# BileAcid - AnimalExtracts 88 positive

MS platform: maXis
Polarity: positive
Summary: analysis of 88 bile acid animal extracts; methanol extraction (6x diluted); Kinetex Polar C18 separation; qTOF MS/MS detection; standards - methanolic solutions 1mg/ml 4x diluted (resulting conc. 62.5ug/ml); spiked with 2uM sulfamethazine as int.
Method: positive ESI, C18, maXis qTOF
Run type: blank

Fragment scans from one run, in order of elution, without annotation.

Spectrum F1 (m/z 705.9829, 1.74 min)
m=453.2397;h=4, m=538.9205;h=5, m=539.9968;h=4, m=540.0193;h=5, m=556.1841;h=3
m=579.9863;h=4, m=582.0137;h=6, m=602.0204;h=50, m=603.0227;h=8, m=622.0618;h=4
m=644.0093;h=100, m=645.0148;h=19, m=657.9808;h=4, m=685.9789;h=12, m=705.9839;h=45

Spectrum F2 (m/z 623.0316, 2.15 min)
m=269.9380;h=5, m=287.9490;h=5, m=289.9437;h=7, m=331.9545;h=11, m=351.9603;h=9
m=353.9557;h=5, m=393.9700;h=24, m=413.9774;h=14, m=415.9725;h=13, m=455.9879;h=20
m=457.9827;h=7, m=475.9944;h=21, m=477.9886;h=39, m=478.9889;h=5, m=540.0061;h=100
m=541.0077;h=12, m=558.0173;h=32, m=623.0311;h=98

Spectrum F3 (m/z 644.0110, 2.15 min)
m=291.0132;h=5, m=393.9770;h=5, m=455.9917;h=4, m=518.0114;h=4, m=540.0216;h=3
m=542.0308;h=4, m=562.0057;h=6, m=582.0235;h=4, m=582.0626;h=4, m=602.0258;h=40
m=603.0238;h=10, m=630.9930;h=3, m=639.9722;h=3, m=644.0150;h=100

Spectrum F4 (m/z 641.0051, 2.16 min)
m=518.0187;h=6, m=521.1738;h=4, m=538.0042;h=8, m=540.0353;h=6, m=582.0154;h=8
m=602.0226;h=100, m=603.0251;h=19, m=604.0253;h=5, m=640.9982;h=7

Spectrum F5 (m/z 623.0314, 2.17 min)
m=289.9432;h=6, m=329.9594;h=4, m=331.9542;h=12, m=351.9592;h=8, m=353.9550;h=5
m=373.9639;h=5, m=393.9702;h=22, m=413.9768;h=15, m=415.9723;h=13, m=455.9863;h=19
m=457.9824;h=7, m=475.9931;h=23, m=477.9891;h=41, m=478.9869;h=4, m=540.0058;h=98
m=541.0087;h=12, m=558.0157;h=33, m=623.0319;h=100

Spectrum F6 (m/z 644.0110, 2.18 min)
m=136.9927;h=6, m=277.1480;h=5, m=289.9473;h=4, m=310.9853;h=5, m=311.9901;h=5
m=331.9556;h=5, m=393.9703;h=5, m=519.9998;h=4, m=538.0157;h=5, m=540.0035;h=5
m=562.0083;h=4, m=582.0187;h=12, m=602.0254;h=40, m=603.0216;h=10, m=604.0458;h=7
m=637.9827;h=5, m=644.0098;h=100

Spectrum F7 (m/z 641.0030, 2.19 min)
m=455.9952;h=6, m=477.9900;h=4, m=518.0093;h=5, m=540.0117;h=8, m=543.2150;h=4
m=562.0094;h=6, m=582.0166;h=6, m=602.0222;h=100, m=603.0216;h=16, m=622.0338;h=4
m=637.9245;h=4, m=637.9724;h=6, m=641.0024;h=32

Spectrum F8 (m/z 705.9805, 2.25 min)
m=361.2835;h=4, m=371.0991;h=4, m=381.8590;h=4, m=393.9709;h=5, m=455.9858;h=6
m=582.0159;h=10, m=602.0248;h=49, m=603.0477;h=4, m=622.0242;h=7, m=644.0134;h=100
m=645.0176;h=19, m=646.0164;h=4, m=657.9890;h=4, m=685.9779;h=8, m=686.9755;h=5
m=705.9823;h=38

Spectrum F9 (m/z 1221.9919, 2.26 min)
m=297.2154;h=5, m=622.0362;h=12, m=923.0344;h=5, m=943.3160;h=5, m=1221.9958;h=100

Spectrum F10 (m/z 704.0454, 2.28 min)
m=540.0092;h=5, m=582.0139;h=9, m=602.0244;h=38, m=622.0375;h=6, m=644.0092;h=100
m=645.0128;h=14, m=685.9862;h=8

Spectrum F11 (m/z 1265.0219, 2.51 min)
m=534.9324;h=5, m=567.2402;h=5, m=622.0356;h=11, m=644.0132;h=100, m=645.0157;h=26
m=646.0178;h=8, m=810.0450;h=6, m=909.9071;h=5

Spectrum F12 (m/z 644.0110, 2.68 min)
m=264.9434;h=4, m=307.9532;h=4, m=393.9702;h=5, m=455.9867;h=6, m=477.9899;h=6
m=513.8715;h=4, m=518.0220;h=4, m=520.0146;h=5, m=539.9957;h=12, m=541.0016;h=4
m=582.0309;h=7, m=602.0190;h=64, m=603.0249;h=20, m=604.0157;h=8, m=617.9401;h=5
m=637.9763;h=6, m=639.9761;h=4, m=644.0120;h=100
